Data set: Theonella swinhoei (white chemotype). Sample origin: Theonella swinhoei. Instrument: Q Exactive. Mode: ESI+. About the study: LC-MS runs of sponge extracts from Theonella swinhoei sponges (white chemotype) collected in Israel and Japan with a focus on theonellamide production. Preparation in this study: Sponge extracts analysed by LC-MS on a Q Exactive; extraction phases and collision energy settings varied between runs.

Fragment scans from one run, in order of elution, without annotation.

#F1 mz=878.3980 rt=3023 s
72.0451=4.7% | 72.0816=3.2% | 87.0447=2.8% | 89.0602=3.0% | 100.0762=17.8% | 117.0912=2.7% | 139.0211=3.0% | 193.0679=3.9% | 195.0839=16.0% | 196.0875=2.3% | 227.2004=3.4% | 343.1723=21.4% | 344.1759=4.9% | 358.1956=100.0% | 359.1990=22.9% | 360.1935=3.9% | 389.1595=5.2% | 416.1471=5.1%

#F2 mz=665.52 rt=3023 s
157.1222=2.3% | 175.1329=4.5% | 227.2003=5.1% | 264.2683=34.1% | 265.2716=7.0% | 278.2839=100.0% | 279.2872=22.3% | 376.2516=3.3% | 532.5076=3.5%

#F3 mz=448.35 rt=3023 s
149.0233=100.0% | 149.0439=25.5% | 150.0266=10.3% | 150.0454=7.4% | 151.0410=6.7% | 167.0553=28.6% | 168.0555=9.7% | 169.0519=6.8% | 225.0425=9.9% | 226.0428=7.2% | 325.9865=7.1% | 326.9840=7.1% | 343.9961=7.4% | 344.9934=6.8% | 359.0277=21.9% | 360.0284=47.1% | 361.0259=49.4% | 362.0260=17.1%

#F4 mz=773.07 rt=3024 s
175.1328=100.0% | 176.1361=10.8% | 184.0733=28.9% | 225.0433=6.6% | 227.2000=6.0% | 233.1745=49.2% | 234.1780=6.9% | 264.2688=6.2% | 291.2161=9.8% | 299.0616=8.9% | 307.2625=24.3% | 309.2254=5.9% | 326.3418=6.3% | 359.0285=6.5% | 367.2673=7.1% | 389.2503=5.9% | 505.3356=7.8% | 679.4581=6.4%

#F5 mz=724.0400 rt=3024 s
151.1484=5.1% | 157.1223=14.1% | 175.1328=33.3% | 227.2009=5.6% | 233.1747=14.7% | 278.2836=5.0% | 299.2579=13.5% | 307.2629=8.7% | 313.2732=26.1% | 314.2770=4.6% | 447.2933=5.2% | 505.3308=4.7% | 535.4720=35.4% | 536.4754=14.0% | 537.4874=100.0% | 563.3781=4.9% | 621.4181=4.9% | 679.4625=4.7%

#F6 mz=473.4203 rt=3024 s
57.0344=2.9% | 57.0707=4.7% | 59.0500=18.8% | 71.0863=3.9% | 85.1019=2.8% | 87.0447=4.3% | 89.0603=3.0% | 95.0860=2.4% | 117.0912=2.1% | 227.2005=100.0% | 228.2038=16.4%

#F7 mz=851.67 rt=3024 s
195.0837=10.5% | 199.1691=100.0% | 200.1724=15.1% | 225.0422=8.7% | 227.2001=10.6% | 255.2314=7.9% | 285.0092=29.9% | 286.0092=7.8% | 299.0611=25.0% | 309.2782=97.5% | 310.2815=24.1% | 355.0692=33.6% | 356.0696=13.4% | 358.1954=73.8% | 359.0276=34.5% | 359.1984=18.2% | 360.0284=12.0% | 389.1596=13.3%

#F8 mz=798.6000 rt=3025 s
167.0339=74.2% | 175.1329=100.0% | 191.0008=34.3% | 211.2056=34.3% | 227.2004=80.1% | 228.2036=17.8% | 233.1745=49.9% | 278.2839=16.2% | 299.2579=14.7% | 307.2630=35.8% | 313.2733=13.6% | 327.2890=29.9% | 523.5049=24.4% | 536.5409=24.5% | 537.4742=13.5% | 679.4619=15.2% | 795.5418=13.6% | 796.5427=25.2%

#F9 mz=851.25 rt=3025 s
195.0836=10.0% | 199.1692=100.0% | 200.1726=13.9% | 225.0424=8.3% | 227.2003=8.9% | 285.0092=35.5% | 286.0095=9.4% | 299.0613=26.8% | 309.2784=95.7% | 310.2817=23.8% | 343.1724=8.9% | 355.0696=37.9% | 356.0701=13.2% | 358.1956=79.7% | 359.0278=39.6% | 359.1986=18.6% | 360.0284=12.9% | 389.1597=15.8%

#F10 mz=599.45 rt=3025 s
130.1593=6.9% | 133.0860=12.9% | 149.0234=12.6% | 157.1223=44.7% | 159.1377=8.8% | 175.1329=100.0% | 176.1362=9.2% | 227.2002=7.0% | 233.1745=40.0% | 234.1781=7.3% | 238.2528=8.6% | 251.1844=6.8% | 255.2314=8.2% | 291.2164=9.4% | 307.2621=7.9% | 367.2663=6.3% | 447.2927=7.5% | 563.3746=7.9%

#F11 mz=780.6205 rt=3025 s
57.0707=2.0% | 59.0500=7.2% | 71.0865=2.3% | 227.2005=100.0% | 228.2039=15.1% | 255.2317=93.9% | 256.2351=15.8%

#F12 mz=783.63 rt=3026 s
227.2004=100.0% | 228.2038=47.2% | 229.2064=6.9% | 255.2316=99.0% | 256.2350=55.9% | 257.2379=7.4%

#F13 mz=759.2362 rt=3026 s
157.1223=31.4% | 175.1329=100.0% | 184.0734=33.2% | 199.1690=17.5% | 227.2003=39.6% | 233.1746=51.1% | 299.0612=27.2% | 307.2630=35.7% | 309.2785=28.4% | 340.2846=17.8% | 349.2177=24.8% | 351.1956=50.3% | 359.0277=19.5% | 365.2115=13.8% | 369.2062=15.1% | 573.4294=26.2% | 585.4304=28.1% | 603.4407=13.6%

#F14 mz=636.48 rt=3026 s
133.0861=2.3% | 149.0231=2.9% | 157.1222=8.3% | 175.1328=17.4% | 233.1745=7.5% | 264.2682=100.0% | 265.2715=25.7% | 266.2763=3.3% | 362.2358=2.0%

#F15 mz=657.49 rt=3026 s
157.1223=40.8% | 159.1378=9.8% | 175.1329=100.0% | 176.1362=11.7% | 227.2003=25.3% | 233.1746=50.1% | 264.2682=7.4% | 276.2683=11.1% | 278.2840=8.8% | 291.2163=9.7% | 307.2625=15.6% | 309.2263=7.0% | 464.2373=11.8% | 505.3351=7.3% | 563.3768=6.8% | 576.4960=50.7% | 577.4989=23.6% | 578.5062=8.0%

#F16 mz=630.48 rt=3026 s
175.1329=19.4% | 223.0635=10.5% | 227.2004=17.0% | 233.1745=9.1% | 264.2683=35.8% | 278.2839=100.0% | 279.2873=21.2% | 285.0090=17.8% | 286.0095=10.9% | 287.0068=18.9% | 299.0612=15.9% | 300.0619=11.0% | 301.0591=17.6% | 309.2784=10.6% | 355.0696=12.9% | 356.0703=12.2% | 357.0676=23.9% | 361.0258=14.8%

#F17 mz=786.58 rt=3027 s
175.1329=5.9% | 184.0734=2.5% | 211.2056=1.0% | 227.2004=6.0% | 228.2039=5.8% | 229.2065=3.2% | 230.2093=1.1% | 233.1747=3.0% | 255.2315=5.1% | 256.2351=6.1% | 257.2380=3.6% | 258.2409=1.4% | 299.0622=1.0% | 307.2626=3.5% | 340.3570=2.9% | 359.0284=1.0% | 509.4933=1.5% | 786.5772=100.0%

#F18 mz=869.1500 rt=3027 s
193.0683=2.9% | 195.0838=12.0% | 227.2005=8.2% | 233.1743=3.1% | 255.2317=8.6% | 302.1332=7.0% | 307.2624=2.4% | 333.0972=2.4% | 343.1727=7.8% | 358.1958=100.0% | 359.1989=26.2% | 360.1955=6.4% | 389.1600=21.7% | 390.1639=5.8% | 391.1573=2.7% | 462.1884=2.5%

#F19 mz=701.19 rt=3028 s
148.0249=19.0% | 149.0232=13.9% | 157.1223=37.1% | 159.1380=9.4% | 175.1329=100.0% | 184.0733=46.9% | 223.0635=15.6% | 225.0428=14.1% | 227.2004=20.1% | 233.1745=50.4% | 285.0092=32.9% | 291.2162=13.0% | 299.0616=33.1% | 307.2628=27.7% | 355.0696=41.7% | 356.0703=11.0% | 359.0280=43.9% | 360.0286=10.2%

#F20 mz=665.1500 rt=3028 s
175.1328=4.3% | 227.2004=3.3% | 264.2683=28.3% | 265.2718=5.6% | 278.2838=100.0% | 279.2871=20.3% | 376.2512=3.6% | 532.5079=3.2%

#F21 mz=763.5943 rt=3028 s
57.0707=4.0% | 59.0500=8.9% | 71.0862=3.0% | 81.0704=2.2% | 95.0861=3.2% | 227.2005=100.0% | 228.2039=16.0% | 255.2317=94.6% | 256.2351=17.2%

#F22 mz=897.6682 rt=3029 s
133.0861=7.5% | 149.0232=5.0% | 157.1223=7.2% | 175.1328=15.7% | 195.0840=10.5% | 225.0427=4.5% | 227.2003=9.3% | 233.1749=5.4% | 255.2321=6.8% | 299.0619=4.6% | 307.2628=6.4% | 343.1728=8.9% | 344.1754=3.9% | 358.1958=100.0% | 359.1990=50.5% | 360.1959=16.2% | 389.1606=9.7% | 390.1623=5.0%

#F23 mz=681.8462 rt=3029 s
157.1223=18.2% | 162.1126=9.0% | 175.1329=48.7% | 191.1428=9.1% | 233.1747=23.8% | 264.2684=36.0% | 265.2722=7.4% | 278.2840=100.0% | 279.2874=24.0% | 307.2630=10.7% | 359.0285=7.2% | 493.2505=7.9% | 495.2651=7.5% | 549.3133=10.0% | 550.3167=10.5% | 602.5120=11.0% | 665.5828=17.1% | 679.4600=8.7%

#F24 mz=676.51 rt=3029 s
157.1222=16.8% | 175.1329=44.9% | 184.0737=9.0% | 227.2005=5.6% | 233.1749=21.2% | 255.2338=4.6% | 264.2684=16.1% | 268.2632=4.5% | 269.2475=5.1% | 276.2685=17.7% | 278.2840=100.0% | 279.2875=20.1% | 282.2778=5.3% | 290.2841=24.6% | 307.2632=6.6% | 340.3581=5.7% | 376.2515=4.4% | 544.5118=6.9%

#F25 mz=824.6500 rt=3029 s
175.1329=2.2% | 184.0732=2.5% | 199.1693=80.1% | 200.1725=10.7% | 227.2005=31.4% | 228.2039=6.1% | 255.2318=33.7% | 256.2351=6.1% | 283.2629=100.0% | 284.2664=20.0%

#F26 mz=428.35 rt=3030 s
95.0861=4.8% | 109.1016=3.6% | 121.1014=3.1% | 123.1171=2.1% | 139.1118=2.5% | 167.0557=2.5% | 187.0754=100.0% | 188.0787=14.0% | 203.1278=4.7% | 243.1379=20.7% | 244.1412=4.0% | 359.0283=5.2%

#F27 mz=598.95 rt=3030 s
133.0860=11.6% | 149.0233=14.5% | 157.1223=45.2% | 159.1378=9.5% | 175.1329=100.0% | 176.1362=8.9% | 226.2525=7.2% | 227.2001=6.6% | 233.1745=40.5% | 238.2515=7.5% | 251.1850=6.3% | 255.2312=6.9% | 291.2166=7.9% | 307.2626=6.0% | 447.2913=6.9% | 505.3357=6.5% | 563.3752=6.1% | 579.5485=6.0%

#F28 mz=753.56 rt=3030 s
157.1223=39.3% | 175.1329=100.0% | 176.1364=10.8% | 184.0733=33.0% | 227.2004=68.0% | 228.2037=13.5% | 233.1745=48.1% | 291.2166=11.7% | 307.2625=22.4% | 313.2734=38.8% | 325.2729=17.5% | 327.2892=11.5% | 389.2502=9.9% | 447.2939=12.4% | 505.3327=9.2% | 563.3767=11.4% | 621.4193=9.7% | 679.4621=11.1%

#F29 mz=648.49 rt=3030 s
175.1330=2.5% | 227.2006=2.2% | 264.2684=29.1% | 265.2719=6.4% | 278.2840=100.0% | 279.2873=21.5% | 376.2516=2.6%

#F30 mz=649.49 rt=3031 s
175.1330=2.8% | 227.2006=2.0% | 264.2683=50.1% | 265.2718=6.9% | 278.2840=100.0% | 279.2872=24.7% | 280.2906=2.5% | 376.2514=2.6%

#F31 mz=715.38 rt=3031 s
157.1223=7.0% | 175.1329=18.7% | 195.0839=22.2% | 227.2005=10.5% | 233.1746=10.2% | 299.1096=10.4% | 301.1260=7.9% | 331.0819=7.7% | 464.2375=14.6% | 465.2408=5.4% | 504.2690=12.2% | 520.3004=100.0% | 521.3037=37.2% | 522.3030=8.3% | 524.4749=6.2% | 658.3141=16.5% | 659.3178=10.3% | 715.3800=35.7%

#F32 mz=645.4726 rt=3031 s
157.1223=9.4% | 171.1379=12.4% | 175.1330=24.0% | 227.2004=13.9% | 233.1746=9.8% | 264.2684=59.8% | 265.2721=8.3% | 276.2685=13.1% | 278.2840=100.0% | 279.2875=4.7% | 290.2841=6.9% | 307.2625=4.1% | 309.2785=17.7% | 310.2813=3.4% | 376.2524=2.9% | 505.3345=3.3% | 563.3745=3.4% | 621.4182=3.6%

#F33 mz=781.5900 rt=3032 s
227.2005=97.1% | 228.2038=15.6% | 255.2317=100.0% | 256.2350=18.9%

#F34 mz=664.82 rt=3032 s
175.1329=3.7% | 227.2005=2.9% | 264.2683=26.3% | 265.2717=4.9% | 278.2839=100.0% | 279.2874=19.5% | 376.2515=3.8% | 532.5080=3.5%

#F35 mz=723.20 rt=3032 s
157.1222=29.7% | 175.1329=76.0% | 176.1359=7.6% | 227.2003=7.3% | 233.1747=36.3% | 278.2835=10.5% | 299.2583=13.3% | 307.2623=15.3% | 311.2582=7.2% | 313.2730=34.2% | 314.2778=6.5% | 535.4723=100.0% | 536.4755=27.3% | 537.4877=15.8% | 538.4902=6.8% | 549.4880=8.1% | 551.5027=9.2% | 621.4180=6.0%

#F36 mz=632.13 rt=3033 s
133.0861=2.4% | 149.0233=2.9% | 157.1224=6.5% | 175.1330=15.6% | 227.2008=4.8% | 233.1747=7.1% | 255.2322=2.8% | 264.2684=100.0% | 265.2719=4.6% | 278.2840=54.1% | 279.2874=14.7% | 287.0067=2.6% | 357.0672=2.2% | 362.2357=3.4% | 389.1599=2.6% | 457.2642=9.4%

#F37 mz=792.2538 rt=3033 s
175.1330=100.0% | 184.0731=12.0% | 227.2004=23.6% | 233.1745=43.7% | 255.2317=14.7% | 264.2689=9.8% | 278.2841=10.9% | 283.2631=11.8% | 299.0617=11.6% | 307.2629=29.4% | 308.2663=9.2% | 311.2574=11.2% | 313.2735=21.4% | 521.4565=19.5% | 523.4715=20.9% | 534.5240=17.5% | 537.4855=13.7% | 549.4893=12.2%

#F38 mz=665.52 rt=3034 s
175.1329=4.0% | 227.2002=3.2% | 264.2683=23.6% | 265.2715=5.1% | 278.2839=100.0% | 279.2872=21.1% | 376.2515=3.4% | 532.5083=3.0%

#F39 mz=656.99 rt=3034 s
149.0234=7.2% | 156.0324=23.9% | 157.1223=39.2% | 159.1380=10.4% | 175.1329=100.0% | 176.1364=9.7% | 227.2003=24.8% | 233.1745=47.6% | 264.2683=7.5% | 290.2839=9.5% | 291.2159=11.5% | 307.2628=12.3% | 374.2355=12.3% | 486.1930=7.3% | 563.3757=8.3% | 576.4960=32.7% | 577.4990=18.2% | 621.4164=9.3%

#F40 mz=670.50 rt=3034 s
157.1223=13.1% | 175.1329=35.6% | 225.0425=8.4% | 227.2004=31.0% | 233.1747=17.9% | 264.2685=12.0% | 278.2841=17.8% | 279.2875=13.2% | 285.0093=17.9% | 299.0614=14.9% | 307.2625=8.2% | 355.0694=16.6% | 359.0285=12.1% | 485.1902=14.9% | 541.2533=12.5% | 590.5117=100.0% | 591.5149=43.7% | 592.5201=9.4%

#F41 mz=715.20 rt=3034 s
157.1224=13.9% | 175.1330=34.7% | 184.0734=12.6% | 195.0838=22.2% | 227.2003=16.9% | 233.1745=16.1% | 299.1095=9.5% | 301.1253=8.3% | 307.2632=8.0% | 464.2375=14.7% | 504.2692=11.3% | 520.3004=100.0% | 521.3035=38.2% | 522.3045=9.4% | 523.4721=11.1% | 524.4747=12.5% | 658.3148=16.7% | 659.3172=9.6%

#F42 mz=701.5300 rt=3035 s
223.0635=19.6% | 225.0428=16.3% | 227.2004=26.8% | 233.1746=100.0% | 234.1779=14.3% | 285.0094=37.5% | 291.2164=27.7% | 299.0615=43.1% | 307.2628=53.3% | 355.0696=74.5% | 356.0702=21.4% | 359.0281=57.6% | 360.0286=15.2% | 367.2685=16.5% | 425.3109=13.3% | 505.3354=14.8% | 621.4193=16.0% | 679.4592=16.8%

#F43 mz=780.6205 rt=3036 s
57.0707=2.6% | 59.0500=8.1% | 71.0862=2.5% | 95.0861=3.0% | 227.2005=100.0% | 228.2039=14.2% | 255.2317=93.6% | 256.2350=15.7%

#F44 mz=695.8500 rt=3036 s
149.0233=14.8% | 157.1223=41.4% | 175.1329=100.0% | 184.0733=19.2% | 233.1746=49.0% | 278.2843=23.1% | 286.0647=12.2% | 307.2629=20.3% | 493.2490=17.4% | 505.3336=13.5% | 523.4708=35.6% | 524.4755=15.4% | 549.3127=57.6% | 550.3169=20.1% | 563.3759=12.7% | 605.3753=34.3% | 606.3771=14.0% | 679.4607=12.3%

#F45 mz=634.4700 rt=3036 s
133.0859=2.4% | 157.1222=5.4% | 175.1330=12.3% | 195.0839=3.6% | 227.2006=4.2% | 233.1744=4.8% | 255.2317=6.9% | 264.2683=100.0% | 265.2718=22.0% | 266.2811=2.4% | 278.2831=3.3% | 279.2871=2.2% | 362.2359=2.6% | 389.1599=4.1% | 457.2641=16.5% | 458.2671=4.8%

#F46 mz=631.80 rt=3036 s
133.0861=3.4% | 149.0233=6.1% | 157.1223=10.6% | 175.1330=26.3% | 227.2004=9.7% | 228.2039=3.5% | 233.1748=11.7% | 255.2317=11.3% | 264.2683=55.4% | 265.2717=9.4% | 278.2840=100.0% | 279.2873=26.4% | 287.0068=3.8% | 357.0682=3.4% | 358.0686=3.3% | 362.2356=3.4% | 389.1599=3.3% | 457.2650=12.1%

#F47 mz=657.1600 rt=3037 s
149.0233=6.6% | 156.0324=31.3% | 157.1223=37.7% | 159.1382=7.6% | 175.1329=100.0% | 176.1362=8.6% | 227.2005=23.2% | 233.1746=40.4% | 251.1851=6.7% | 278.2835=7.6% | 290.2842=12.6% | 291.2161=9.2% | 307.2632=15.5% | 309.2260=6.4% | 374.2356=15.9% | 576.4954=27.0% | 577.4980=11.6% | 578.5077=7.9%

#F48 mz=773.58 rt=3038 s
175.1329=100.0% | 176.1366=9.6% | 184.0734=36.3% | 225.0433=9.6% | 227.1993=8.0% | 233.1747=46.4% | 264.2682=7.8% | 278.2837=9.0% | 285.0091=8.9% | 291.2158=11.4% | 299.0623=13.7% | 307.2629=29.5% | 342.3009=11.8% | 354.2984=7.6% | 355.0684=9.6% | 359.0278=12.6% | 363.1939=7.0% | 679.4577=7.3%

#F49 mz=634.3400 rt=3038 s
133.0859=2.6% | 157.1223=5.1% | 175.1329=11.1% | 195.0838=4.4% | 227.2004=3.9% | 233.1744=5.0% | 255.2316=10.8% | 264.2683=100.0% | 265.2718=21.2% | 266.2821=3.4% | 278.2841=4.5% | 279.2877=2.3% | 362.2359=2.9% | 364.2516=2.2% | 389.1597=4.3% | 416.1462=2.2% | 457.2643=19.6% | 458.2674=5.3%

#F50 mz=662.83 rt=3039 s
157.1223=6.7% | 175.1329=19.5% | 227.2005=13.8% | 233.1744=9.1% | 264.2684=34.9% | 265.2719=6.3% | 266.2841=3.6% | 276.2684=16.2% | 277.2715=4.3% | 278.2840=100.0% | 279.2875=16.4% | 290.2840=19.5% | 291.2875=5.8% | 292.2993=5.4% | 307.2628=2.5% | 376.2518=3.6% | 495.2665=2.8% | 532.5101=2.6%

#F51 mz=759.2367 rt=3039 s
157.1223=32.3% | 175.1329=100.0% | 184.0733=49.0% | 225.0430=12.1% | 227.2004=33.5% | 233.1746=49.5% | 291.2162=14.0% | 299.0615=27.9% | 307.2630=32.2% | 309.2783=11.7% | 328.2844=20.0% | 340.2844=15.5% | 349.2163=11.1% | 351.1960=27.2% | 355.0693=12.0% | 359.0281=19.9% | 573.4290=15.1% | 585.4308=14.3%

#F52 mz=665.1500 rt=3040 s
157.1224=2.3% | 175.1330=4.9% | 227.2004=4.4% | 233.1744=2.4% | 264.2683=26.1% | 265.2716=5.1% | 278.2838=100.0% | 279.2871=21.6% | 292.2992=2.2% | 359.0277=2.2% | 376.2511=3.4% | 532.5077=3.0%

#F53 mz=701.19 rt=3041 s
149.0233=12.4% | 157.1223=35.0% | 175.1329=100.0% | 184.0733=22.4% | 223.0633=15.3% | 225.0428=15.3% | 227.2004=18.9% | 233.1746=54.1% | 285.0094=35.4% | 291.2164=12.5% | 299.0615=32.8% | 307.2628=29.8% | 355.0696=41.5% | 356.0697=11.5% | 359.0280=41.4% | 602.5125=12.7% | 621.4178=11.3% | 679.4605=11.6%

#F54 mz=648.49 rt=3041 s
175.1329=3.7% | 227.2003=3.8% | 252.2680=3.9% | 255.2314=25.1% | 264.2681=42.6% | 265.2715=8.8% | 278.2838=100.0% | 279.2871=22.3% | 282.2788=2.4% | 292.2982=2.3% | 362.2354=2.4% | 376.2503=2.7%

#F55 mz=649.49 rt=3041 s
175.1330=5.8% | 227.2003=4.7% | 233.1741=2.3% | 252.2686=4.1% | 255.2316=42.3% | 256.2351=5.9% | 264.2683=58.3% | 265.2719=9.4% | 278.2839=100.0% | 279.2873=22.7% | 280.2906=3.2% | 282.2784=2.6% | 292.2997=2.3% | 362.2360=2.0% | 376.2514=2.4% | 457.2642=5.7%

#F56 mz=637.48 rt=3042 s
133.0860=14.3% | 149.0234=23.8% | 157.1223=42.2% | 175.1329=100.0% | 233.1745=45.3% | 264.2685=41.5% | 265.2720=39.2% | 266.2834=20.8% | 284.2936=13.8% | 291.2166=9.4% | 307.2630=11.2% | 364.2509=13.6% | 447.2967=9.9% | 457.2664=12.4% | 458.2685=20.7% | 505.3325=9.8% | 538.5182=12.5% | 563.3776=11.9%

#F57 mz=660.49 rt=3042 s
157.1223=6.3% | 175.1329=14.6% | 227.2004=2.4% | 233.1745=8.0% | 264.2684=17.1% | 265.2719=3.3% | 276.2683=28.6% | 277.2716=6.6% | 278.2839=100.0% | 279.2874=15.4% | 290.2838=34.1% | 291.2871=8.5% | 292.2993=4.3% | 307.2630=2.3% | 376.2516=3.7%

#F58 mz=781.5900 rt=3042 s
175.1326=2.3% | 199.1692=5.5% | 227.2004=95.3% | 228.2037=17.5% | 255.2316=100.0% | 256.2349=19.5% | 257.2382=2.2% | 283.2625=6.7%

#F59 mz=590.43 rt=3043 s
163.1478=11.4% | 175.1329=100.0% | 176.1365=11.6% | 177.1124=8.3% | 219.2103=15.2% | 227.2003=16.1% | 233.1743=47.4% | 234.1783=7.5% | 237.2211=10.0% | 255.2315=7.2% | 307.2640=10.7% | 309.2267=7.4% | 367.2262=7.7% | 367.2686=10.2% | 433.2742=12.5% | 572.5374=7.2% | 573.5400=12.1% | 588.4385=24.3%

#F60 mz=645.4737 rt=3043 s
157.1223=15.6% | 171.1381=5.9% | 175.1329=41.3% | 176.1360=4.4% | 227.2003=12.3% | 233.1746=17.4% | 264.2683=54.6% | 265.2717=6.8% | 276.2685=16.2% | 278.2840=100.0% | 279.2877=12.9% | 290.2841=19.2% | 291.2877=5.1% | 307.2631=7.7% | 309.2780=7.5% | 447.2942=4.0% | 563.3758=5.5% | 621.4168=4.2%

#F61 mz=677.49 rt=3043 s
157.1223=4.6% | 175.1329=12.0% | 177.1638=2.9% | 184.0733=8.8% | 233.1746=5.5% | 264.2683=13.0% | 276.2684=23.9% | 277.2713=5.0% | 278.2839=100.0% | 279.2873=16.3% | 290.2839=31.2% | 291.2870=7.7% | 292.2989=3.3% | 376.2516=3.1% | 493.2505=5.8% | 544.5088=3.3% | 549.3134=10.3% | 605.3749=3.2%

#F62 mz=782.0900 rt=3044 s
115.0756=4.8% | 117.0912=7.0% | 175.1328=3.4% | 199.1691=15.6% | 219.1742=11.8% | 227.2003=95.8% | 228.2037=17.5% | 229.2068=2.0% | 255.2315=100.0% | 256.2348=20.6% | 257.2369=2.5% | 283.2626=16.8% | 284.2664=4.2% | 522.5234=2.1%

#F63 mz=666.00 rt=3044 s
157.1222=3.3% | 175.1329=7.6% | 227.2003=5.5% | 233.1739=3.2% | 264.2682=42.1% | 265.2718=9.5% | 266.2832=2.2% | 278.2838=100.0% | 279.2871=26.4% | 280.2906=2.8% | 359.0277=5.1% | 376.2505=3.3% | 532.5089=2.7%

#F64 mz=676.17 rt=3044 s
157.1222=7.4% | 175.1329=19.2% | 184.0733=7.9% | 233.1744=9.2% | 264.2682=17.9% | 265.2715=2.3% | 276.2682=26.4% | 277.2715=4.2% | 278.2838=100.0% | 279.2870=14.7% | 290.2837=41.3% | 291.2867=8.4% | 304.2994=2.9% | 307.2617=3.6% | 376.2513=3.8% | 544.5080=6.4% | 545.5103=2.6%

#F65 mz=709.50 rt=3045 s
151.1481=7.7% | 155.0102=3.4% | 157.1223=6.6% | 175.1329=18.3% | 227.2004=21.7% | 233.1740=8.5% | 278.2843=4.6% | 282.2792=4.9% | 299.2579=21.5% | 300.2608=4.5% | 307.2638=4.7% | 313.2731=22.2% | 314.2767=5.3% | 535.4725=15.6% | 536.4751=7.3% | 537.4875=100.0% | 538.4910=43.5% | 539.4933=7.1%

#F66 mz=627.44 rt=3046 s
175.1328=54.2% | 223.0636=44.5% | 225.0424=32.6% | 227.2004=72.3% | 278.2838=40.2% | 285.0093=87.0% | 299.0613=81.6% | 355.0694=85.1% | 356.0699=34.3% | 357.0679=25.9% | 359.0277=49.5% | 431.2574=71.3% | 432.2619=25.1% | 461.3042=100.0% | 462.3084=38.2% | 487.3188=27.2% | 527.3884=38.3% | 571.3792=32.9%

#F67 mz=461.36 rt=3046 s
109.1015=3.1% | 117.0912=4.5% | 124.9999=2.8% | 133.0859=3.9% | 149.0234=18.3% | 149.0446=13.7% | 167.0553=22.9% | 168.0558=2.6% | 223.0635=4.2% | 225.0426=8.4% | 299.0609=3.0% | 324.9858=3.9% | 341.0168=7.3% | 342.9967=5.8% | 359.0280=100.0% | 360.0283=31.0% | 429.0880=3.0% | 441.4125=2.9%

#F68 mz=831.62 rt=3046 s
175.1329=100.0% | 199.1688=16.7% | 219.1744=15.7% | 225.0426=19.4% | 227.1999=10.8% | 233.1745=53.1% | 264.2686=9.4% | 278.2841=15.0% | 285.0099=16.4% | 299.0612=27.1% | 307.2627=50.3% | 308.2664=9.3% | 309.2782=29.4% | 323.2570=11.0% | 355.0696=20.0% | 359.0282=18.9% | 529.2440=10.4% | 829.5925=11.4%

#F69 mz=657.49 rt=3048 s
157.1223=36.7% | 159.1379=9.2% | 175.1329=100.0% | 176.1362=9.5% | 199.1690=6.7% | 227.2006=18.6% | 233.1744=46.3% | 278.2831=9.9% | 290.2838=82.7% | 291.2169=10.5% | 291.2869=17.3% | 307.2626=21.0% | 367.2706=6.9% | 389.2523=6.6% | 505.3353=8.3% | 563.3768=7.5% | 576.4951=7.6% | 655.5105=22.8%

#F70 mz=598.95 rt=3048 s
133.0861=11.4% | 149.0233=12.0% | 157.1223=47.0% | 159.1381=10.1% | 175.1329=100.0% | 176.1361=9.5% | 226.2529=15.6% | 233.1746=41.6% | 238.2529=20.3% | 255.2308=8.1% | 257.2474=16.9% | 271.2629=23.0% | 282.2791=9.3% | 291.2159=8.1% | 299.2934=9.4% | 312.3257=8.3% | 563.3751=8.3% | 579.5441=10.8%

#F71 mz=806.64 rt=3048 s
175.1331=4.6% | 199.1692=99.9% | 200.1725=13.7% | 219.1743=2.1% | 227.2004=18.2% | 228.2037=2.5% | 233.1745=2.4% | 255.2316=6.9% | 281.2472=9.2% | 283.2628=2.2% | 299.2575=2.2% | 307.2630=3.6% | 309.2785=100.0% | 310.2817=22.8% | 537.4861=3.2%

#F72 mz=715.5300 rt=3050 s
157.1224=38.6% | 159.1379=9.3% | 175.1330=100.0% | 176.1362=11.0% | 184.0734=66.8% | 197.1534=9.0% | 199.1692=13.5% | 227.2004=51.9% | 233.1746=46.3% | 291.2161=10.3% | 307.2628=23.0% | 309.2781=18.1% | 447.2922=9.5% | 505.3367=8.1% | 520.3025=14.9% | 563.3754=8.2% | 621.4178=8.8% | 679.4606=9.3%

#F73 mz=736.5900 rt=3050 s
175.1331=4.5% | 184.0731=3.0% | 227.2005=95.7% | 228.2039=15.6% | 233.1741=2.3% | 255.2317=100.0% | 256.2349=17.7% | 313.2741=2.4% | 549.4880=8.7%

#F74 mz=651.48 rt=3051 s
157.1224=5.6% | 175.1331=12.3% | 233.1749=5.6% | 252.2687=6.5% | 255.2317=100.0% | 256.2350=19.1% | 257.2406=2.4% | 264.2683=80.0% | 265.2717=39.7% | 266.2752=4.8% | 278.2840=45.8% | 279.2873=37.8% | 280.2914=5.1% | 282.2790=4.6% | 362.2345=3.1% | 389.1601=3.3% | 457.2639=16.3% | 458.2655=4.4%
